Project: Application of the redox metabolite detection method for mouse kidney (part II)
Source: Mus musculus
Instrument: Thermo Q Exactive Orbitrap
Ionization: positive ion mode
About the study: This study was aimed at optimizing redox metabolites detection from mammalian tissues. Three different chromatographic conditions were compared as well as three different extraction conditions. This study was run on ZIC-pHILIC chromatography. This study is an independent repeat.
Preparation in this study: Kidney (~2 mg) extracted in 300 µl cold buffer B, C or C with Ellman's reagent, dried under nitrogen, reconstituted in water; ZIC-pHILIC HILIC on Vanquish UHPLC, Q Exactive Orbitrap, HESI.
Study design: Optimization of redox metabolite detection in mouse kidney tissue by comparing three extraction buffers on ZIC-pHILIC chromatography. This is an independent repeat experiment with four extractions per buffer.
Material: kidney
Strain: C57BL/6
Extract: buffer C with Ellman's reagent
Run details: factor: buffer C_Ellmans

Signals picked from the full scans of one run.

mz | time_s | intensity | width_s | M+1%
322.295 | 314 | 1.1e5 | 34 | -
611.185 | 314 | 8.8e4 | 29 | -
231.097 | 314 | 8.2e4 | 29 | -
358.980 | 314 | 8.0e4 | 25 | -
287.221 | 314 | 7.7e4 | 7 | -
532.385 | 314 | 7.7e4 | 31 | -
154.072 | 314 | 6.7e4 | 22 | -
156.138 | 314 | 6.5e4 | 28 | -
255.091 | 316 | 7.1e5 | 25 | -
210.135 | 316 | 2.2e5 | 19 | -
139.123 | 316 | 1.4e5 | 76 | -
304.300 | 316 | 1.3e5 | 93 | -
284.099 | 316 | 1.3e5 | 16 | -
307.151 | 316 | 1.1e5 | 25 | -
139.112 | 316 | 1.0e5 | 40 | -
341.157 | 316 | 9.7e4 | 25 | -
492.405 | 316 | 9.7e4 | 74 | -
762.593 | 316 | 8.8e4 | 16 | -
236.150 | 316 | 8.6e4 | 22 | -
252.159 | 316 | 8.1e4 | 69 | -
902.814 | 316 | 7.9e4 | 13 | -
73.065 | 316 | 7.7e4 | 55 | -
160.120 | 316 | 7.4e4 | 9 | -
232.170 | 316 | 6.9e4 | 26 | -
340.268 | 316 | 6.8e4 | 32 | -
141.139 | 316 | 6.6e4 | 15 | -
224.114 | 316 | 6.5e4 | 15 | -
137.056 | 317 | 3.4e5 | 7 | -
255.134 | 317 | 3.2e5 | 23 | 16
237.123 | 317 | 1.9e5 | 18 | -
325.143 | 317 | 1.4e5 | 80 | -
141.091 | 317 | 1.1e5 | 82 | -
576.982 | 317 | 1.1e5 | 19 | -
172.170 | 317 | 9.5e4 | 91 | -
136.871 | 317 | 8.5e4 | 19 | -
350.327 | 317 | 7.7e4 | 32 | -
212.164 | 317 | 6.3e4 | 7 | -
234.185 | 317 | 6.2e4 | 19 | -
340.082 | 318 | 6.9e5 | 28 | 16
174.128 | 318 | 2.0e5 | 114 | -
244.111 | 318 | 1.1e5 | 13 | -
181.010 | 318 | 1.1e5 | 19 | -
296.063 | 318 | 9.9e4 | 19 | -
389.157 | 318 | 8.9e4 | 28 | -
127.075 | 318 | 8.7e4 | 28 | -
357.283 | 318 | 8.4e4 | 32 | -
180.159 | 318 | 6.5e4 | 23 | -
197.078 | 320 | 1.7e5 | 10 | -
404.143 | 320 | 1.6e5 | 22 | -
448.291 | 320 | 1.0e5 | 54 | -
464.144 | 320 | 8.5e4 | 18 | -
364.137 | 320 | 8.3e4 | 13 | -
200.128 | 321 | 3.6e5 | 20 | -
335.006 | 321 | 2.5e5 | 16 | -
137.002 | 321 | 2.4e5 | 18 | -
407.269 | 321 | 2.3e5 | 85 | 23
311.040 | 321 | 1.7e5 | 16 | -
320.207 | 321 | 1.7e5 | 23 | -
303.191 | 321 | 1.4e5 | 39 | -
273.253 | 321 | 1.3e5 | 31 | -
169.097 | 321 | 8.7e4 | 26 | -
186.197 | 321 | 8.7e4 | 66 | -
811.668 | 321 | 6.6e4 | 16 | -
437.346 | 321 | 6.1e4 | 32 | -
144.095 | 324 | 1.6e5 | 22 | -
160.025 | 324 | 1.5e5 | 23 | -
178.131 | 324 | 1.1e5 | 87 | -
337.004 | 324 | 9.8e4 | 18 | -
268.190 | 324 | 6.9e4 | 21 | -
312.167 | 324 | 6.9e4 | 13 | -
283.129 | 324 | 6.5e4 | 25 | -
178.086 | 326 | 2.6e5 | 19 | -
209.092 | 326 | 1.4e5 | 22 | -
211.180 | 326 | 6.6e4 | 12 | -
168.123 | 326 | 6.4e4 | 16 | -
173.092 | 327 | 4.4e5 | 38 | -
256.097 | 327 | 3.8e5 | 21 | 15
275.157 | 327 | 2.4e5 | 13 | -
129.066 | 327 | 1.9e5 | 26 | -
217.155 | 327 | 1.9e5 | 19 | -
457.081 | 327 | 1.7e5 | 13 | -
269.137 | 327 | 1.0e5 | 7 | -
122.075 | 327 | 9.4e4 | 18 | -
338.161 | 329 | 2.0e5 | 13 | -
332.147 | 329 | 1.5e5 | 12 | -
111.055 | 329 | 1.3e5 | 25 | -
399.347 | 329 | 8.6e4 | 32 | -
255.118 | 329 | 7.2e4 | 12 | -
117.139 | 330 | 1.8e5 | 18 | -
325.053 | 332 | 1.5e5 | 28 | -
370.234 | 332 | 1.3e5 | 18 | -
119.086 | 333 | 5.6e5 | 23 | -
145.099 | 333 | 1.9e5 | 21 | -
293.065 | 333 | 7.9e4 | 12 | -
419.133 | 335 | 5.9e5 | 13 | 23
244.129 | 335 | 3.0e5 | 21 | -
523.107 | 335 | 2.5e5 | 15 | -
337.016 | 335 | 1.3e5 | 13 | -
816.931 | 335 | 7.9e4 | 13 | -
84.081 | 335 | 7.4e4 | 15 | -
